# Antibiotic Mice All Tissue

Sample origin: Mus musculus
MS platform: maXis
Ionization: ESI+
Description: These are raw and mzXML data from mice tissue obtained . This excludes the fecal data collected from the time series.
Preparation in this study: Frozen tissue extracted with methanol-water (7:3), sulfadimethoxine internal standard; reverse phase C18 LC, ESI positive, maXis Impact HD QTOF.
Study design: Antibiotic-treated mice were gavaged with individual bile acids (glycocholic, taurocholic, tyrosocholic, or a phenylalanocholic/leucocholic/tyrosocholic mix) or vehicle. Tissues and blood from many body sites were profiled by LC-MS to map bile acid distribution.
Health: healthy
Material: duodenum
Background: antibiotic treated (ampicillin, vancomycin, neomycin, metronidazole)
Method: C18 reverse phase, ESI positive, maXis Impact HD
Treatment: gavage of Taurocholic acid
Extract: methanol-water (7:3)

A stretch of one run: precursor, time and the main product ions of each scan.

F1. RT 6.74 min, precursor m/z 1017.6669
<pre>
(104.105 : 7)
(184.069 : 71)
(496.329 : 100)
(497.334 : 26)
(498.333 : 4)
(522.345 : 94)
(523.347 : 25)
(524.349 : 5)
(1017.668 : 46)
</pre>

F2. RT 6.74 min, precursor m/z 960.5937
<pre>
(339.281 : 29)
(340.285 : 6)
(462.289 : 17)
(463.292 : 4)
(480.299 : 100)
(481.302 : 28)
(482.306 : 5)
</pre>

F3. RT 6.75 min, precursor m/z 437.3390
<pre>
(112.084 : 18)
(115.084 : 15)
(116.066 : 36)
(130.097 : 25)
(158.089 : 100)
(175.115 : 61)
(266.280 : 87)
(267.278 : 16)
(378.295 : 20)
(437.340 : 26)
</pre>

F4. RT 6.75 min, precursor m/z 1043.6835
<pre>
(184.069 : 82)
(185.073 : 7)
(488.249 : 5)
(522.345 : 100)
(523.349 : 28)
(524.348 : 6)
(1043.685 : 18)
</pre>

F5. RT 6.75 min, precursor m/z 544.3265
<pre>
(104.105 : 20)
(121.098 : 7)
(125.001 : 7)
(146.979 : 81)
(184.070 : 100)
(185.074 : 7)
(339.282 : 62)
(340.286 : 11)
(485.251 : 24)
(544.331 : 7)
</pre>

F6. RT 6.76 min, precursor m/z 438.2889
<pre>
(98.982 : 5)
(155.007 : 5)
(158.088 : 5)
(175.116 : 5)
(266.278 : 100)
(267.282 : 19)
(284.289 : 21)
</pre>

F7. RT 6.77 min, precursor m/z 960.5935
<pre>
(184.069 : 19)
(339.282 : 42)
(340.284 : 9)
(462.287 : 20)
(463.292 : 5)
(480.299 : 100)
(481.303 : 27)
(482.309 : 6)
(522.344 : 22)
(523.348 : 6)
</pre>

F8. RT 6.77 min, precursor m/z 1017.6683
<pre>
(104.105 : 11)
(184.070 : 73)
(438.285 : 16)
(480.298 : 7)
(496.332 : 100)
(497.333 : 23)
(522.345 : 85)
(523.348 : 19)
(540.351 : 12)
(1017.669 : 37)
</pre>

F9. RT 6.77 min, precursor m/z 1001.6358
<pre>
(184.069 : 78)
(185.074 : 4)
(480.300 : 7)
(518.312 : 25)
(519.312 : 8)
(520.327 : 9)
(522.346 : 100)
(523.348 : 25)
</pre>

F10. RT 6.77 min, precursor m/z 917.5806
<pre>
(339.281 : 54)
(340.286 : 13)
(419.249 : 5)
(438.288 : 64)
(439.293 : 12)
(462.288 : 22)
(463.291 : 7)
(480.299 : 100)
(481.304 : 25)
(482.306 : 8)
</pre>

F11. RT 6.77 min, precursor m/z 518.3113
<pre>
(86.095 : 4)
(104.105 : 21)
(124.998 : 6)
(146.979 : 11)
(184.070 : 100)
(313.267 : 10)
(459.240 : 27)
(460.243 : 9)
</pre>

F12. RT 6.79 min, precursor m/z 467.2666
<pre>
(98.981 : 18)
(123.114 : 8)
(155.008 : 63)
(257.248 : 10)
(271.255 : 18)
(296.293 : 14)
(313.267 : 42)
(314.268 : 8)
(327.280 : 100)
(328.279 : 14)
</pre>

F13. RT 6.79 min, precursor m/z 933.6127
<pre>
(104.104 : 7)
(184.067 : 13)
(496.328 : 100)
(497.335 : 27)
(498.332 : 5)
</pre>

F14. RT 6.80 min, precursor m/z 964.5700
<pre>
(184.072 : 14)
(313.268 : 28)
(339.286 : 63)
(462.289 : 26)
(480.297 : 100)
(481.285 : 37)
(496.330 : 47)
(497.333 : 20)
(522.352 : 30)
(523.341 : 17)
</pre>

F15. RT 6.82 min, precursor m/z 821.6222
<pre>
(104.104 : 19)
(184.069 : 37)
(522.345 : 100)
(523.348 : 30)
(524.343 : 8)
</pre>

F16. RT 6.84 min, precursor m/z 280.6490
<pre>
(104.104 : 18)
(112.988 : 22)
(124.995 : 13)
(154.937 : 15)
(172.947 : 15)
(180.956 : 13)
(184.069 : 100)
(192.954 : 16)
(216.971 : 13)
(228.976 : 22)
</pre>

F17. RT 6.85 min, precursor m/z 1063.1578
<pre>
(104.104 : 22)
(522.349 : 26)
(523.354 : 7)
(544.324 : 100)
(545.329 : 26)
(546.335 : 6)
(1063.163 : 7)
</pre>

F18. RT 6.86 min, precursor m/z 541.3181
<pre>
(86.094 : 5)
(104.105 : 78)
(146.978 : 6)
(339.281 : 9)
(485.254 : 100)
(486.262 : 7)
(504.335 : 9)
(541.320 : 4)
</pre>

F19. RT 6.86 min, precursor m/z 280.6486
<pre>
(104.104 : 45)
(112.990 : 30)
(149.007 : 20)
(180.952 : 21)
(184.069 : 100)
(185.069 : 19)
(198.964 : 23)
(210.964 : 24)
(216.969 : 20)
(228.974 : 34)
</pre>

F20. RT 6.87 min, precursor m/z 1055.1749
<pre>
(104.106 : 8)
(522.344 : 100)
(523.348 : 30)
(524.350 : 8)
(544.324 : 39)
(545.326 : 15)
(546.332 : 4)
(1043.677 : 20)
(1044.673 : 13)
(1045.668 : 6)
</pre>

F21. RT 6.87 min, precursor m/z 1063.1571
<pre>
(104.103 : 21)
(480.299 : 5)
(522.341 : 28)
(523.346 : 7)
(524.299 : 4)
(544.238 : 5)
(544.326 : 100)
(545.329 : 25)
(1063.154 : 8)
</pre>

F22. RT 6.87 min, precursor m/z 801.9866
<pre>
(104.103 : 100)
(184.067 : 8)
(480.293 : 7)
(486.248 : 5)
(504.325 : 5)
(507.244 : 6)
(522.345 : 17)
(523.344 : 9)
(544.324 : 71)
(545.326 : 23)
</pre>

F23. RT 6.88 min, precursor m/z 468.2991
<pre>
(98.983 : 11)
(142.023 : 4)
(155.008 : 8)
(296.288 : 26)
(297.292 : 9)
(327.283 : 100)
(328.287 : 20)
(329.285 : 4)
</pre>

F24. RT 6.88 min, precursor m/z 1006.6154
<pre>
(104.104 : 10)
(184.070 : 15)
(480.343 : 6)
(482.349 : 7)
(496.327 : 8)
(504.334 : 5)
(522.346 : 100)
(523.346 : 34)
(524.349 : 8)
(544.326 : 13)
</pre>

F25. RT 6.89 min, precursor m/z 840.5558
<pre>
(104.104 : 28)
(485.256 : 41)
(486.254 : 7)
(544.327 : 100)
(545.331 : 25)
(546.333 : 11)
</pre>

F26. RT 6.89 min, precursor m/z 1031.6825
<pre>
(104.105 : 17)
(184.070 : 31)
(468.300 : 9)
(496.327 : 10)
(510.343 : 19)
(522.344 : 100)
(523.344 : 37)
(524.348 : 11)
(544.329 : 46)
(545.330 : 18)
</pre>

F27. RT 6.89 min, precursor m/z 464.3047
<pre>
(95.087 : 5)
(98.983 : 18)
(155.007 : 17)
(253.237 : 5)
(292.293 : 100)
(293.294 : 24)
(296.287 : 8)
(310.304 : 37)
(327.283 : 27)
(390.257 : 7)
</pre>

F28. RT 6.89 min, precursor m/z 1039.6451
<pre>
(104.103 : 20)
(184.067 : 16)
(464.304 : 8)
(468.301 : 5)
(518.316 : 6)
(519.309 : 6)
(522.346 : 100)
(523.346 : 10)
(544.342 : 9)
(545.333 : 6)
</pre>

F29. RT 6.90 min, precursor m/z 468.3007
<pre>
(98.982 : 10)
(155.008 : 7)
(253.249 : 4)
(293.300 : 6)
(296.289 : 35)
(297.292 : 8)
(327.237 : 4)
(327.282 : 100)
(328.285 : 20)
</pre>

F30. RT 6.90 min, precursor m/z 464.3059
<pre>
(98.982 : 7)
(155.007 : 8)
(292.294 : 100)
(293.297 : 21)
(310.305 : 32)
(311.311 : 6)
(327.278 : 6)
(464.306 : 5)
</pre>

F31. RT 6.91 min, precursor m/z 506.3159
<pre>
(95.085 : 12)
(124.998 : 7)
(184.071 : 100)
(291.266 : 10)
(313.264 : 8)
(334.302 : 12)
(335.301 : 7)
(339.285 : 15)
(365.298 : 67)
(366.300 : 15)
</pre>

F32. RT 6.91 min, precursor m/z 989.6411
<pre>
(104.106 : 7)
(184.068 : 14)
(496.337 : 4)
(520.342 : 4)
(522.346 : 100)
(523.349 : 37)
(524.352 : 7)
(528.300 : 4)
</pre>

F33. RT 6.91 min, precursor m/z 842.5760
<pre>
(104.104 : 39)
(485.256 : 29)
(486.262 : 8)
(518.319 : 6)
(544.328 : 100)
(545.333 : 31)
(546.340 : 7)
</pre>

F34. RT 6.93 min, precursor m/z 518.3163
<pre>
(104.106 : 19)
(146.981 : 4)
(184.072 : 100)
(459.243 : 10)
</pre>

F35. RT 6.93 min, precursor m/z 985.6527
<pre>
(104.107 : 14)
(184.069 : 7)
(496.339 : 6)
(502.288 : 5)
(518.316 : 6)
(520.346 : 9)
(522.352 : 100)
(523.355 : 29)
(524.368 : 8)
(544.331 : 11)
</pre>

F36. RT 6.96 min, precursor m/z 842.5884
<pre>
(104.106 : 28)
(184.075 : 4)
(485.265 : 37)
(486.265 : 7)
(518.319 : 7)
(519.329 : 4)
(544.339 : 100)
(545.344 : 32)
(546.339 : 8)
</pre>

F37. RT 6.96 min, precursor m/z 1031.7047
<pre>
(104.108 : 17)
(184.073 : 23)
(496.344 : 9)
(510.359 : 10)
(518.318 : 15)
(522.275 : 10)
(522.353 : 100)
(523.359 : 31)
(544.344 : 15)
(545.346 : 7)
</pre>

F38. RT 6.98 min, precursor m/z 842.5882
<pre>
(104.105 : 29)
(184.072 : 11)
(485.257 : 28)
(486.269 : 13)
(518.327 : 13)
(519.309 : 7)
(544.285 : 10)
(544.341 : 100)
(545.339 : 38)
(546.347 : 9)
</pre>

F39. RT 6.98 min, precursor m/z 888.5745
<pre>
(104.098 : 10)
(104.107 : 13)
(341.299 : 10)
(483.223 : 8)
(485.259 : 17)
(518.313 : 8)
(543.334 : 10)
(544.268 : 9)
(544.335 : 100)
(545.338 : 24)
</pre>

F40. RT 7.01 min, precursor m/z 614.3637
<pre>
(95.085 : 8)
(97.099 : 8)
(158.077 : 14)
(161.131 : 7)
(177.091 : 6)
(220.037 : 9)
(267.266 : 6)
(341.301 : 100)
(342.301 : 12)
(343.307 : 8)
</pre>

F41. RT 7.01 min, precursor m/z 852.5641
<pre>
(104.106 : 34)
(473.260 : 34)
(474.262 : 10)
(530.353 : 8)
(532.332 : 100)
(533.340 : 26)
</pre>

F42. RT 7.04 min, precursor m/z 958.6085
<pre>
(104.108 : 8)
(184.073 : 12)
(508.375 : 5)
(510.352 : 100)
(511.358 : 27)
(512.361 : 5)
</pre>

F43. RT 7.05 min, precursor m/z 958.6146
<pre>
(104.107 : 8)
(184.073 : 10)
(339.292 : 7)
(508.371 : 5)
(510.355 : 100)
(511.358 : 28)
(512.363 : 7)
</pre>

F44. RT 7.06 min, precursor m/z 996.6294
<pre>
(104.106 : 32)
(184.069 : 20)
(208.002 : 10)
(341.305 : 10)
(544.339 : 21)
(545.354 : 11)
(548.290 : 34)
(548.372 : 100)
(549.307 : 13)
(549.372 : 34)
</pre>

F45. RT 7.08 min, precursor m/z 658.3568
<pre>
(120.047 : 9)
(122.060 : 10)
(166.053 : 100)
(167.047 : 14)
(184.061 : 56)
(185.062 : 9)
(202.070 : 36)
(220.081 : 35)
(341.309 : 64)
(342.317 : 18)
</pre>

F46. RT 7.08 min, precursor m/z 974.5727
<pre>
(184.074 : 11)
(341.304 : 100)
(342.308 : 21)
(496.335 : 18)
(497.340 : 6)
(508.300 : 8)
(522.356 : 14)
(523.368 : 9)
(526.313 : 13)
(527.285 : 5)
</pre>

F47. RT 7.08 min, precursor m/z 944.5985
<pre>
(104.106 : 19)
(184.073 : 21)
(341.304 : 8)
(493.213 : 5)
(495.325 : 5)
(496.290 : 14)
(496.338 : 100)
(497.346 : 23)
(498.346 : 5)
(510.369 : 9)
</pre>

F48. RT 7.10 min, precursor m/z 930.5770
<pre>
(341.301 : 100)
(342.305 : 23)
(482.322 : 18)
</pre>

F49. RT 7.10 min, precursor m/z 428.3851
<pre>
(112.998 : 12)
(121.099 : 7)
(169.021 : 15)
(183.112 : 6)
(187.147 : 6)
(200.145 : 6)
(224.236 : 9)
(260.197 : 10)
(262.219 : 15)
(428.385 : 100)
</pre>

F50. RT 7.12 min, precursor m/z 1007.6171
<pre>
(341.299 : 100)
(342.303 : 25)
(482.317 : 40)
(483.323 : 11)
</pre>

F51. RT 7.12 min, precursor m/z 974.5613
<pre>
(106.049 : 25)
(260.051 : 9)
(341.301 : 100)
(342.305 : 20)
(421.263 : 33)
(422.272 : 8)
(508.297 : 33)
(509.302 : 9)
(526.309 : 63)
(527.311 : 21)
</pre>

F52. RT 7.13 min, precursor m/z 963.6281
<pre>
(106.047 : 5)
(260.051 : 6)
(341.300 : 100)
(342.305 : 25)
(421.264 : 12)
(482.318 : 22)
(483.330 : 8)
(518.308 : 6)
(526.314 : 22)
(527.313 : 8)
</pre>

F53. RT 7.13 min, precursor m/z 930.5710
<pre>
(136.074 : 5)
(341.298 : 100)
(342.304 : 26)
(482.317 : 21)
(483.318 : 8)
</pre>

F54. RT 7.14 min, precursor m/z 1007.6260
<pre>
(341.303 : 100)
(342.303 : 24)
(343.312 : 5)
(464.315 : 8)
(465.316 : 4)
(482.321 : 70)
(483.327 : 16)
(526.309 : 9)
(558.351 : 5)
</pre>

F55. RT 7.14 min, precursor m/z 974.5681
<pre>
(106.050 : 17)
(155.010 : 11)
(341.304 : 100)
(342.305 : 31)
(421.268 : 43)
(422.273 : 15)
(508.303 : 33)
(522.351 : 11)
(526.314 : 79)
(527.310 : 23)
</pre>

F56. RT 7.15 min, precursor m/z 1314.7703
<pre>
(496.336 : 5)
(508.301 : 6)
(526.311 : 100)
(527.312 : 25)
(528.314 : 8)
(536.358 : 5)
(548.294 : 8)
(1051.621 : 18)
(1052.631 : 14)
(1053.622 : 9)
</pre>

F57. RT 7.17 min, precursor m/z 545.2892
<pre>
(104.107 : 43)
(184.073 : 98)
(189.988 : 16)
(207.998 : 39)
(341.308 : 87)
(443.244 : 16)
(461.262 : 100)
(477.231 : 42)
(495.236 : 17)
(534.247 : 14)
</pre>

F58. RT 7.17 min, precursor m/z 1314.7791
<pre>
(106.048 : 6)
(398.284 : 6)
(480.300 : 7)
(526.310 : 100)
(527.323 : 27)
(528.330 : 11)
(548.291 : 11)
(1051.622 : 40)
(1052.539 : 6)
(1052.630 : 19)
</pre>

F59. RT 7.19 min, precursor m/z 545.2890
<pre>
(104.108 : 38)
(184.073 : 100)
(207.997 : 32)
(341.303 : 19)
(342.310 : 15)
(421.271 : 13)
(443.247 : 23)
(461.262 : 89)
(485.268 : 17)
(534.253 : 14)
</pre>

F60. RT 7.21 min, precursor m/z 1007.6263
<pre>
(341.304 : 32)
(342.305 : 7)
(421.269 : 4)
(464.311 : 19)
(465.316 : 4)
(482.322 : 100)
(483.325 : 27)
(484.328 : 4)
(526.308 : 5)
</pre>

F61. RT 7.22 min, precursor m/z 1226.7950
<pre>
(464.310 : 5)
(482.322 : 100)
(483.326 : 29)
(963.641 : 22)
(964.637 : 13)
(965.636 : 5)
(1007.630 : 5)
</pre>

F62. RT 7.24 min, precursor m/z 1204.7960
<pre>
(482.320 : 100)
(483.324 : 23)
(484.327 : 6)
(963.635 : 34)
(964.639 : 19)
(965.637 : 8)
</pre>

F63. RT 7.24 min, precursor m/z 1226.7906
<pre>
(482.321 : 100)
(483.324 : 33)
(484.330 : 4)
(524.366 : 5)
(963.632 : 27)
(964.639 : 9)
(965.645 : 5)
(1007.628 : 7)
(1008.633 : 6)
</pre>

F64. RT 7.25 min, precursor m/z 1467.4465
<pre>
(184.072 : 4)
(482.319 : 72)
(483.320 : 19)
(524.367 : 100)
(525.369 : 28)
(963.638 : 38)
(964.637 : 16)
(965.649 : 8)
(985.620 : 5)
(1008.622 : 4)
</pre>

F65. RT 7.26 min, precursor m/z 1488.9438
<pre>
(184.071 : 6)
(482.319 : 37)
(483.327 : 10)
(524.366 : 100)
(525.373 : 23)
(526.376 : 5)
(963.634 : 9)
(964.643 : 4)
(1005.689 : 4)
</pre>

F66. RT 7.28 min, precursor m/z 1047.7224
<pre>
(184.071 : 54)
(524.364 : 100)
(525.368 : 29)
(1047.723 : 19)
</pre>

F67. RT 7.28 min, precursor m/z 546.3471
<pre>
(104.106 : 6)
(146.980 : 100)
(184.072 : 27)
(240.098 : 6)
(341.301 : 66)
(342.303 : 19)
(477.221 : 6)
(487.275 : 32)
(488.277 : 7)
(546.342 : 6)
</pre>

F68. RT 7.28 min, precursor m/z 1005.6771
<pre>
(184.070 : 65)
(185.073 : 5)
(341.297 : 12)
(482.316 : 30)
(483.323 : 9)
(524.364 : 100)
(525.365 : 27)
(526.369 : 4)
</pre>

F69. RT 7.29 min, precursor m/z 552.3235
<pre>
(88.039 : 9)
(98.982 : 23)
(104.105 : 9)
(106.051 : 10)
(155.008 : 16)
(173.021 : 12)
(184.073 : 20)
(293.277 : 9)
(367.317 : 100)
(368.317 : 12)
</pre>

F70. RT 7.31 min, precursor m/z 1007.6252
<pre>
(184.072 : 65)
(341.301 : 32)
(342.305 : 9)
(482.324 : 99)
(483.322 : 35)
(524.370 : 100)
(525.369 : 36)
(526.315 : 9)
(526.371 : 16)
(546.355 : 15)
</pre>

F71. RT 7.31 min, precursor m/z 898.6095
<pre>
(104.106 : 11)
(146.981 : 11)
(421.271 : 11)
(482.311 : 9)
(487.268 : 24)
(488.279 : 11)
(546.351 : 100)
(547.352 : 46)
(548.293 : 25)
(549.317 : 10)
</pre>

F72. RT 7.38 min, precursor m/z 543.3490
<pre>
(104.107 : 49)
(146.982 : 4)
(341.303 : 6)
(487.280 : 100)
(488.286 : 8)
</pre>

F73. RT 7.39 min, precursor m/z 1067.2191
<pre>
(104.108 : 21)
(105.112 : 4)
(524.374 : 27)
(525.387 : 10)
(546.356 : 100)
(547.359 : 22)
(627.479 : 4)
(1047.742 : 5)
(1067.210 : 6)
</pre>

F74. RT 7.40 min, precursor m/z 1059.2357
<pre>
(104.104 : 5)
(524.373 : 100)
(525.382 : 21)
(526.380 : 7)
(546.357 : 29)
(547.362 : 8)
(1047.740 : 43)
(1048.747 : 30)
(1049.737 : 7)
</pre>

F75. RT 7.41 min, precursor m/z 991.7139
<pre>
(104.107 : 8)
(184.074 : 10)
(524.372 : 100)
(525.376 : 31)
(526.380 : 5)
</pre>

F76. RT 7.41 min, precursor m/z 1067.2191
<pre>
(104.107 : 15)
(487.270 : 5)
(524.312 : 6)
(524.372 : 63)
(525.387 : 23)
(526.371 : 5)
(544.338 : 4)
(546.359 : 100)
(547.362 : 24)
(604.352 : 4)
</pre>

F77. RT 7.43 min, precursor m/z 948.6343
<pre>
(104.108 : 18)
(184.075 : 19)
(524.375 : 100)
(525.377 : 25)
(526.380 : 6)
</pre>

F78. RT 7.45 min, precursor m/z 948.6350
<pre>
(104.108 : 13)
(184.075 : 17)
(424.342 : 9)
(524.372 : 100)
(525.376 : 32)
(526.387 : 6)
(546.357 : 6)
</pre>

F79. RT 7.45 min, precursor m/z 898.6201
<pre>
(104.108 : 20)
(487.282 : 17)
(488.290 : 6)
(546.354 : 100)
(547.359 : 29)
(548.363 : 5)
</pre>

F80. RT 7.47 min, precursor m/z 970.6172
<pre>
(104.108 : 22)
(448.341 : 5)
(487.292 : 11)
(524.379 : 9)
(544.355 : 4)
(546.293 : 5)
(546.356 : 100)
(547.358 : 16)
(548.350 : 7)
(550.383 : 5)
</pre>

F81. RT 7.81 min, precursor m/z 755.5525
<pre>
(377.271 : 32)
(378.275 : 6)
(401.271 : 100)
(402.274 : 25)
</pre>

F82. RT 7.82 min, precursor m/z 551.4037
<pre>
(184.073 : 39)
(197.122 : 15)
(263.240 : 14)
(319.198 : 16)
(337.210 : 79)
(338.205 : 21)
(369.355 : 13)
(374.264 : 100)
(374.759 : 24)
(393.242 : 13)
</pre>

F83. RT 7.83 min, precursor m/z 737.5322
<pre>
(122.029 : 23)
(263.240 : 44)
(264.242 : 19)
(337.279 : 21)
(377.271 : 59)
(378.274 : 100)
(379.277 : 66)
(380.275 : 17)
(384.262 : 19)
(411.210 : 25)
</pre>

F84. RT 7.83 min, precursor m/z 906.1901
<pre>
(374.264 : 100)
(374.765 : 45)
(375.266 : 16)
(551.404 : 58)
(551.904 : 45)
(552.409 : 16)
(552.906 : 4)
</pre>

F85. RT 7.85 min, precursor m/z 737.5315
<pre>
(122.029 : 15)
(184.073 : 17)
(245.228 : 18)
(263.236 : 28)
(377.268 : 56)
(378.274 : 100)
(379.275 : 74)
(380.278 : 20)
(384.262 : 23)
(411.208 : 17)
</pre>

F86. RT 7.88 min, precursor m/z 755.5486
<pre>
(184.074 : 12)
(377.270 : 32)
(378.268 : 7)
(401.270 : 100)
(402.274 : 26)
</pre>

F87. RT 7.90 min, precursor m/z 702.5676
<pre>
(348.290 : 100)
(349.292 : 23)
(377.269 : 42)
(378.271 : 9)
</pre>

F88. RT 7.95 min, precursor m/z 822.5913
<pre>
(377.274 : 17)
(378.280 : 4)
(468.311 : 100)
(469.313 : 33)
</pre>

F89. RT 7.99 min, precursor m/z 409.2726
<pre>
(95.086 : 8)
(97.102 : 4)
(104.053 : 14)
(113.001 : 100)
(114.012 : 4)
(133.034 : 22)
(150.058 : 13)
(169.028 : 18)
(364.283 : 5)
</pre>

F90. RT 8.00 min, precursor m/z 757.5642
<pre>
(184.074 : 100)
(185.079 : 8)
(377.268 : 64)
(378.273 : 18)
(401.266 : 15)
(403.285 : 79)
(404.288 : 14)
</pre>

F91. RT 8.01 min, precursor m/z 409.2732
<pre>
(93.070 : 8)
(104.052 : 7)
(113.000 : 100)
(131.012 : 5)
(139.016 : 11)
(150.059 : 8)
(169.025 : 31)
</pre>

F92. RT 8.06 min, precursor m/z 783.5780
<pre>
(184.074 : 13)
(403.283 : 100)
(404.286 : 24)
</pre>

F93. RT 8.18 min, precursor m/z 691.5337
<pre>
(95.085 : 8)
(122.027 : 22)
(239.238 : 15)
(243.017 : 9)
(313.275 : 16)
(363.288 : 19)
(387.200 : 10)
(405.218 : 11)
(453.300 : 9)
(691.532 : 100)
</pre>

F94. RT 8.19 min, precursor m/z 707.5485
<pre>
(353.268 : 38)
(354.274 : 5)
(377.266 : 100)
(378.269 : 24)
(379.281 : 25)
</pre>

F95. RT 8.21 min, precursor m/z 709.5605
<pre>
(353.267 : 100)
(354.270 : 19)
(377.267 : 21)
(378.270 : 6)
(379.283 : 70)
(380.286 : 16)
</pre>

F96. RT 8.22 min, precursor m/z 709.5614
<pre>
(353.268 : 100)
(354.271 : 20)
(377.268 : 5)
(379.284 : 79)
(380.288 : 18)
</pre>

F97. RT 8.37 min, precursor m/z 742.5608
<pre>
(265.256 : 19)
(339.295 : 24)
(379.282 : 40)
(380.259 : 23)
(380.293 : 100)
(381.286 : 65)
(382.295 : 54)
(385.273 : 36)
(413.222 : 27)
(414.228 : 18)
</pre>

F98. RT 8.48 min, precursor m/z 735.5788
<pre>
(184.074 : 100)
(377.267 : 62)
(378.274 : 23)
(379.283 : 89)
(380.287 : 14)
(405.300 : 10)
</pre>

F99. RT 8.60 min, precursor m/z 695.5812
<pre>
(229.151 : 11)
(339.288 : 100)
(340.290 : 29)
(376.304 : 7)
(377.211 : 9)
(377.266 : 81)
(378.270 : 23)
(379.285 : 51)
(380.294 : 15)
(383.313 : 11)
</pre>

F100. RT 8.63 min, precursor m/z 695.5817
<pre>
(337.205 : 5)
(339.222 : 6)
(339.288 : 100)
(340.294 : 52)
(377.268 : 66)
(378.270 : 24)
(379.282 : 54)
(380.292 : 19)
(382.300 : 7)
(415.211 : 7)
</pre>
